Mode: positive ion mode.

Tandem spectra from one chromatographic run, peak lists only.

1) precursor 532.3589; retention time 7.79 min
mass: [95.0882, 133.0873, 142.9373, 144.9368, 195.0048, 282.2763, 299.3085, 339.2955, 438.2108, 529.2896, 529.4136, 530.2993, 532.3585]
i: [2, 3, 8, 2, 2, 6, 2, 2, 2, 10, 2, 3, 100]

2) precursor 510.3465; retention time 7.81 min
mass: [133.0870, 195.0019, 311.1504, 313.2744, 314.2823, 339.2892, 507.2656, 508.4178, 510.3452]
i: [5, 6, 4, 6, 4, 7, 5, 6, 100]

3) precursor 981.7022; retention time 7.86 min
mass: [544.4114, 546.4331, 547.4316, 562.4283, 563.4271, 564.4387, 565.4457, 566.4448, 593.3303, 595.3495, 596.3487, 671.5224, 672.5216, 687.5094, 688.5121, 689.5249, 690.5269, 691.5300]
i: [4, 7, 5, 31, 19, 57, 25, 4, 8, 17, 5, 4, 4, 18, 11, 100, 43, 8]

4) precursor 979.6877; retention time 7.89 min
mass: [89.0611, 544.4095, 545.4180, 559.5264, 562.4252, 563.4305, 564.4399, 565.4448, 593.3326, 594.3362, 595.3459, 671.5167, 687.5091, 688.5123, 689.5247, 690.5286, 691.5331, 977.6481]
i: [4, 7, 5, 4, 100, 37, 38, 21, 25, 9, 7, 4, 43, 25, 62, 20, 5, 4]

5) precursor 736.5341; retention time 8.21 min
mass: [133.0866, 199.0914, 221.1163, 317.1861, 503.8291, 554.5096, 621.4450, 622.4419, 687.1810, 696.1993, 696.3947, 714.4166, 721.1610, 722.3928, 733.4409, 733.5360, 734.5294, 736.5374]
i: [7, 7, 6, 6, 6, 6, 10, 6, 6, 8, 7, 7, 6, 8, 9, 16, 8, 100]

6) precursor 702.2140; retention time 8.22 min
mass: [73.0478, 223.0650, 225.0424, 266.9983, 281.0523, 285.0109, 299.0610, 341.0190, 355.0693, 356.0704, 357.0656, 358.0662, 359.0272, 371.1016, 372.1010, 373.0945, 429.0883, 430.0893]
i: [11, 33, 14, 15, 17, 15, 21, 20, 100, 37, 22, 9, 29, 21, 10, 11, 20, 12]

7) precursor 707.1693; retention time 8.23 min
mass: [223.0623, 225.0580, 281.0551, 287.0097, 309.2581, 343.0174, 355.0700, 356.0693, 357.0697, 359.0287, 361.0255, 431.0833, 704.4310, 704.5981, 704.7885, 704.9968, 705.2043, 707.1681]
i: [4, 2, 2, 3, 2, 4, 6, 5, 4, 3, 2, 2, 2, 2, 4, 3, 5, 100]

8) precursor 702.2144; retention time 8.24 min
mass: [149.0456, 223.0628, 225.0420, 266.9959, 281.0515, 285.0081, 299.0610, 341.0155, 355.0707, 356.0680, 357.0722, 359.0274, 371.1024, 429.0881, 669.9753, 698.7927, 699.4616, 699.9447]
i: [16, 56, 22, 21, 30, 32, 45, 29, 100, 51, 24, 54, 24, 31, 16, 25, 25, 17]

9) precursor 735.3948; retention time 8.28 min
mass: [133.0855, 145.1008, 163.1453, 309.2631, 355.2663, 356.2666, 397.1693, 615.4436, 669.3751, 712.7877, 713.7906, 719.4250, 731.4035, 731.8167, 732.4509, 732.5140, 733.5232, 735.3946]
i: [4, 3, 3, 4, 7, 5, 3, 3, 3, 2, 3, 2, 2, 6, 3, 6, 6, 100]

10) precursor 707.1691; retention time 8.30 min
mass: [252.2696, 270.2784, 272.2605, 339.2704, 355.2671, 414.2992, 430.3026, 506.4948, 524.5046, 525.5079, 526.5137, 542.5118, 543.5189, 704.5952, 704.7919, 704.9932, 705.5012, 707.1689]
i: [20, 20, 13, 12, 11, 30, 9, 11, 82, 33, 12, 22, 10, 9, 9, 9, 11, 100]

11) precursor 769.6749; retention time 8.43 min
mass: [164.9862, 178.9996, 194.9977, 196.9797, 197.0117, 210.9904, 213.0058, 214.9855, 229.0012, 249.0822, 267.0884, 281.1033, 435.2783, 599.4640, 766.5106, 767.2361, 767.4921, 769.6740]
i: [13, 24, 27, 6, 14, 14, 12, 12, 12, 6, 7, 8, 8, 7, 7, 6, 10, 100]

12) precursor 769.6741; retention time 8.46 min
mass: [164.9873, 179.0008, 180.0009, 180.9779, 194.9957, 195.9938, 197.0083, 210.9915, 213.0067, 229.0005, 263.0963, 414.3011, 488.2262, 599.4583, 600.4790, 766.8408, 767.4918, 769.6760]
i: [11, 57, 9, 16, 33, 9, 18, 14, 15, 11, 13, 15, 12, 8, 9, 10, 14, 100]

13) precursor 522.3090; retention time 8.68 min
mass: [121.0998, 123.0404, 181.0532, 183.0477, 190.9044, 224.2392, 225.0372, 235.1014, 236.2356, 237.2390, 254.2452, 264.2709, 265.2689, 320.1924, 519.3302]
i: [18, 16, 29, 16, 17, 25, 20, 23, 100, 21, 27, 70, 20, 19, 15]

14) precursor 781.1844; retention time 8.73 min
mass: [223.0635, 225.0563, 266.9979, 282.0533, 283.0497, 299.0622, 300.0598, 341.0166, 355.0680, 356.0700, 357.0678, 358.0677, 359.0276, 361.0231, 372.0987, 373.1012, 430.0879, 781.1849]
i: [5, 4, 3, 3, 3, 4, 2, 3, 12, 7, 9, 2, 4, 3, 3, 3, 3, 100]

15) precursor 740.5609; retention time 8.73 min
mass: [147.0640, 149.0434, 207.0307, 221.0833, 225.0410, 239.0930, 262.2501, 281.0490, 282.0489, 299.0609, 313.2725, 341.0159, 355.0676, 359.0260, 415.0349, 737.1561, 737.4868, 740.5625]
i: [9, 12, 5, 8, 5, 6, 6, 23, 5, 25, 10, 10, 10, 15, 7, 6, 5, 100]

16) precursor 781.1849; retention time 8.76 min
mass: [223.0627, 267.9985, 281.0535, 285.0093, 299.0619, 300.0626, 301.0560, 355.0671, 356.0710, 357.0654, 359.0237, 361.0258, 373.1003, 429.0821, 430.0906, 431.0922, 779.5020, 781.1833]
i: [7, 3, 3, 3, 6, 3, 4, 13, 11, 7, 3, 3, 6, 4, 3, 3, 5, 100]

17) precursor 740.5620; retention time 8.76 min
mass: [147.0642, 221.0872, 239.0949, 281.0498, 282.0504, 299.0611, 313.2729, 314.2738, 341.0126, 359.0255, 415.0331, 736.8209, 737.1537, 737.4836, 737.5439, 737.8158, 738.5666, 740.5640]
i: [6, 6, 7, 20, 7, 22, 25, 7, 8, 12, 10, 10, 17, 15, 6, 10, 7, 100]

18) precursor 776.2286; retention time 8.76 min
mass: [147.0658, 167.0528, 223.0618, 281.0497, 285.0076, 297.0827, 299.0611, 341.0182, 355.0672, 356.0710, 357.0670, 359.0261, 360.0264, 371.1017, 372.0999, 429.0891, 430.0866, 722.4719]
i: [10, 11, 47, 30, 17, 11, 39, 33, 100, 40, 14, 28, 14, 30, 21, 22, 12, 12]

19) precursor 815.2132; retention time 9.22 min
mass: [147.0651, 149.0445, 167.0547, 221.0838, 225.0431, 239.0943, 266.9991, 281.0498, 282.0509, 285.0095, 299.0606, 341.0186, 355.0697, 356.0701, 357.0656, 359.0279, 360.0271, 415.0352]
i: [14, 15, 11, 30, 10, 24, 11, 38, 11, 15, 48, 13, 100, 32, 22, 14, 11, 18]

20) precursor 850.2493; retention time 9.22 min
mass: [149.0442, 223.0632, 281.0498, 285.0079, 297.0815, 299.0608, 341.0163, 342.0194, 355.0701, 356.0695, 357.0686, 359.0261, 371.0996, 372.1004, 373.0959, 429.0869, 430.0896, 431.0879]
i: [10, 26, 16, 12, 12, 28, 14, 12, 100, 43, 23, 22, 47, 12, 11, 31, 11, 10]

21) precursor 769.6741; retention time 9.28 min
mass: [164.9846, 167.0716, 179.0006, 180.9797, 194.9968, 197.0117, 198.9915, 213.0031, 214.9865, 229.0008, 267.0861, 281.1046, 369.3517, 370.3516, 387.3635, 435.2733, 436.2763, 769.6743]
i: [15, 7, 44, 12, 29, 15, 6, 15, 7, 12, 6, 6, 33, 8, 8, 6, 5, 100]

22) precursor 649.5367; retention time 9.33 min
mass: [255.1193, 347.1644, 592.5264, 593.5435, 622.4329, 646.1754, 647.3632, 647.5247, 649.5349]
i: [7, 5, 46, 9, 5, 5, 35, 10, 100]

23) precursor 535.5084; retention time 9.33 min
mass: [121.1010, 207.0292, 223.0621, 266.9966, 281.2924, 282.2790, 283.2822, 299.3046, 318.7932, 355.0667, 363.1706, 363.7892, 408.7880, 453.7868, 518.4914, 520.5129, 533.3658, 535.5084]
i: [10, 6, 10, 7, 9, 100, 21, 20, 11, 9, 20, 15, 12, 6, 7, 6, 7, 7]

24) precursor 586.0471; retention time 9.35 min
mass: [252.2710, 253.2697, 264.2643, 266.2443, 298.3058, 331.9552, 393.9699, 413.9677, 455.9893, 475.9928, 506.4987, 524.5053, 525.5081, 558.0168, 559.0164, 566.5148, 567.5101, 586.0451]
i: [18, 6, 7, 6, 8, 7, 10, 11, 6, 11, 8, 29, 9, 100, 20, 6, 6, 39]

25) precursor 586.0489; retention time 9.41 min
mass: [287.9517, 312.3254, 313.3308, 393.9717, 413.9818, 456.9826, 475.9925, 494.0041, 524.5040, 558.0166, 559.0220, 560.0156, 566.5511, 583.2964, 583.4664, 586.0502]
i: [4, 10, 5, 9, 5, 4, 12, 4, 5, 100, 10, 4, 8, 4, 4, 45]

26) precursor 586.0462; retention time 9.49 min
mass: [137.1028, 299.2562, 302.2498, 393.9686, 413.9821, 455.9880, 474.3191, 475.3243, 475.9978, 495.9981, 558.0158, 559.0214, 583.3237, 583.4772, 586.0436]
i: [4, 4, 5, 9, 8, 10, 8, 6, 14, 4, 100, 9, 4, 6, 42]

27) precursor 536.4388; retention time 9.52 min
mass: [95.0853, 105.0684, 119.0842, 133.1017, 145.1023, 159.1179, 161.1310, 197.1318, 211.1461, 264.2697, 281.2930, 282.2806, 283.2863, 299.3070, 318.7937, 355.0708, 429.3494, 444.3765]
i: [9, 11, 7, 10, 8, 10, 8, 9, 8, 20, 19, 100, 18, 20, 11, 14, 7, 13]

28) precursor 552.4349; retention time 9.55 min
mass: [109.1001, 119.0854, 133.1022, 145.0988, 157.1021, 171.1160, 175.1472, 187.1464, 199.1452, 254.2821, 266.2839, 270.2773, 282.2770, 284.2968, 460.3692, 534.5275, 538.5195, 550.6298]
i: [5, 6, 10, 7, 10, 4, 5, 5, 4, 5, 16, 8, 4, 17, 6, 7, 25, 100]

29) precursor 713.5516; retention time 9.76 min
mass: [130.0502, 132.0479, 160.0068, 177.0359, 209.0831, 253.1947, 312.2368, 313.2436, 314.2382, 340.2338, 341.2366, 342.2475, 383.2923, 384.2894, 398.2646, 415.2639, 416.2675, 711.4465]
i: [14, 8, 6, 14, 6, 9, 98, 17, 13, 41, 10, 7, 42, 9, 6, 100, 31, 7]

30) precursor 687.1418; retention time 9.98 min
mass: [157.1050, 241.0967, 468.2256, 651.7693, 652.1708, 684.4601, 684.9622, 685.4427, 687.1418]
i: [4, 4, 4, 4, 8, 4, 5, 53, 100]
